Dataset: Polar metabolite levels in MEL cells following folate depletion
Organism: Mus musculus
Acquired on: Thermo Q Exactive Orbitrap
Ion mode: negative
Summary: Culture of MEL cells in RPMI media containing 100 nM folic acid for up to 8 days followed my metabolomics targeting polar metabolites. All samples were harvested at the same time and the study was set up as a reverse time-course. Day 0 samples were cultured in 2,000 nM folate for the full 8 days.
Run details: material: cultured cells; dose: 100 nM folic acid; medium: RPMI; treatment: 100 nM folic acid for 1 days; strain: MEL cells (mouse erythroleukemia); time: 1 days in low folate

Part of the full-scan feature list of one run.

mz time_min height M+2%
233.925 1.24 7.8e4 -
134.036 1.24 5.0e4 -
189.078 1.24 4.8e4 -
186.079 1.24 4.8e4 -
175.063 1.24 4.3e4 -
187.062 1.24 3.5e4 -
125.901 1.32 2.9e4 -
94.985 1.39 3.4e4 -
142.981 1.44 2.3e4 -
389.278 1.57 1.1e5 -
567.358 1.57 9.9e4 -
107.037 1.57 5.4e4 -
832.519 1.59 4.9e5 -
791.494 1.59 4.8e5 -
416.762 1.59 3.2e5 -
403.755 1.59 3.2e5 -
817.509 1.59 2.6e5 -
580.366 1.59 1.8e5 -
843.526 1.59 1.8e5 -
388.787 1.59 1.4e5 -
417.770 1.59 1.3e5 -
566.351 1.59 1.2e5 -
579.359 1.59 1.2e5 -
845.539 1.59 1.2e5 -
831.508 1.59 1.1e5 -
804.489 1.59 1.0e5 -
767.493 1.59 9.4e4 -
594.381 1.59 7.9e4 -
91.059 1.59 5.9e4 -
719.493 1.61 4.9e5 28
859.542 1.61 4.8e5 -
462.258 1.61 4.8e5 -
449.251 1.61 4.8e5 -
758.505 1.61 4.7e5 -
862.561 1.61 4.4e5 -
881.526 1.61 4.4e5 -
810.537 1.61 4.2e5 -
784.520 1.61 4.2e5 -
857.526 1.61 4.1e5 -
911.571 1.61 3.9e5 28
771.525 1.61 3.8e5 -
423.754 1.61 2.9e5 -
907.541 1.61 2.9e5 -
379.754 1.61 2.1e5 -
769.509 1.61 2.1e5 -
717.477 1.61 1.9e5 -
392.762 1.61 1.9e5 -
402.747 1.61 1.8e5 -
743.492 1.61 1.8e5 -
855.511 1.61 1.6e5 -
391.755 1.61 1.5e5 -
378.746 1.61 1.5e5 -
404.762 1.61 1.4e5 -
461.251 1.61 1.4e5 -
415.754 1.61 1.4e5 -
797.540 1.61 1.4e5 -
390.747 1.61 1.3e5 -
780.489 1.61 1.2e5 -
473.284 1.61 1.1e5 -
880.520 1.61 9.1e4 -
435.235 1.61 9.1e4 -
83.061 1.61 8.2e4 -
756.489 1.61 7.7e4 -
813.554 1.61 7.5e4 -
474.258 1.61 7.4e4 -
847.547 1.61 7.0e4 -
82.837 1.61 5.5e4 -
83.059 1.61 5.3e4 -
421.228 1.64 5.2e5 -
945.363 1.64 4.5e5 18
365.739 1.64 1.7e5 -
448.243 1.64 1.5e5 -
691.461 1.64 1.0e5 -
353.217 1.64 8.7e4 -
901.551 1.64 8.2e4 -
395.249 1.64 7.8e4 -
704.457 1.64 6.9e4 -
383.355 1.64 6.5e4 -
871.541 1.64 6.2e4 -
475.265 1.64 4.7e4 -
367.360 1.66 5.3e5 -
786.536 1.66 4.4e5 51
339.328 1.66 4.3e5 -
868.578 1.66 3.5e5 -
842.564 1.66 3.5e5 -
273.128 1.66 3.4e5 -
816.546 1.66 3.1e5 -
866.563 1.66 3.0e5 -
722.519 1.66 2.7e5 -
534.490 1.66 2.3e5 -
806.561 1.66 2.3e5 -
381.233 1.66 2.3e5 -
892.578 1.66 2.0e5 -
840.548 1.66 1.8e5 -
307.196 1.66 1.8e5 -
894.593 1.66 1.7e5 -
778.531 1.66 1.7e5 -
425.259 1.66 1.7e5 -
870.594 1.66 1.6e5 -
314.079 1.66 1.3e5 -
363.328 1.66 1.3e5 -
353.344 1.66 1.0e5 -
854.599 1.66 9.7e4 -
814.530 1.66 9.1e4 -
436.245 1.66 8.9e4 -
395.391 1.66 8.5e4 -
872.609 1.66 7.9e4 -
91.177 1.66 6.5e4 -
167.038 1.66 6.3e4 -
663.464 1.66 6.2e4 -
90.953 1.66 5.2e4 -
778.567 1.69 4.9e5 20
804.583 1.69 3.7e5 -
353.202 1.69 3.4e5 20
397.228 1.69 3.0e5 -
863.570 1.69 2.8e5 -
736.499 1.69 2.7e5 -
309.281 1.69 2.7e5 -
832.576 1.69 2.1e5 -
337.206 1.69 1.9e5 -
393.375 1.69 1.8e5 -
714.513 1.69 1.8e5 -
337.312 1.69 1.8e5 -
742.544 1.69 1.5e5 -
716.529 1.69 1.4e5 -
812.552 1.69 1.4e5 -
724.535 1.69 1.3e5 -
508.475 1.69 1.3e5 -
699.501 1.69 1.1e5 -
828.582 1.69 1.1e5 -
329.250 1.69 9.9e4 -
522.490 1.69 9.6e4 -
571.168 1.69 9.5e4 -
351.221 1.69 9.4e4 -
661.449 1.69 8.7e4 -
802.568 1.69 8.4e4 -
507.275 1.69 8.1e4 -
88.063 1.69 7.9e4 -
335.191 1.69 7.4e4 -
873.557 1.69 7.3e4 -
852.583 1.69 7.1e4 -
90.954 1.69 6.8e4 -
88.062 1.69 6.6e4 -
644.603 1.71 4.0e5 -
291.201 1.71 2.2e5 -
483.276 1.71 2.0e5 -
832.613 1.71 2.0e5 -
689.480 1.71 1.9e5 -
509.290 1.71 1.8e5 -
671.469 1.71 1.6e5 -
327.234 1.71 1.5e5 -
481.260 1.71 1.5e5 -
830.597 1.71 1.5e5 -
804.546 1.71 1.4e5 -
313.276 1.71 1.4e5 -
750.550 1.71 1.4e5 53
279.163 1.71 1.4e5 -
441.254 1.71 1.3e5 -
673.486 1.71 1.3e5 -
307.265 1.71 1.2e5 -
645.454 1.71 1.2e5 -
305.217 1.71 1.2e5 -
417.360 1.71 1.2e5 -
698.519 1.71 1.1e5 -
555.276 1.71 1.0e5 -
511.306 1.71 1.0e5 -
305.249 1.71 9.6e4 -
700.534 1.71 8.8e4 -
295.265 1.71 8.0e4 -
323.191 1.71 7.8e4 -
874.626 1.71 7.6e4 -
327.292 1.71 6.9e4 -
351.328 1.71 6.6e4 -
307.159 1.73 2.9e5 -
537.509 1.73 2.5e5 -
279.234 1.73 2.5e5 -
618.587 1.73 1.5e5 -
415.344 1.73 1.4e5 -
688.498 1.73 1.2e5 -
329.307 1.73 1.0e5 -
239.239 1.73 9.4e4 -
315.076 1.73 8.6e4 -
323.170 1.73 7.5e4 -
321.175 1.73 6.6e4 -
277.185 1.76 3.6e5 -
309.102 1.76 2.7e5 -
388.157 1.76 2.7e5 -
335.118 1.76 2.4e5 -
254.221 1.76 1.9e5 -
303.234 1.76 1.8e5 -
339.165 1.76 1.5e5 -
325.149 1.76 1.4e5 -
390.241 1.76 1.4e5 -
283.138 1.76 1.3e5 -
763.568 1.76 1.1e5 -
343.171 1.76 1.1e5 -
225.187 1.76 1.0e5 -
359.282 1.76 9.2e4 -
301.218 1.76 8.1e4 -
632.603 1.76 7.2e4 -
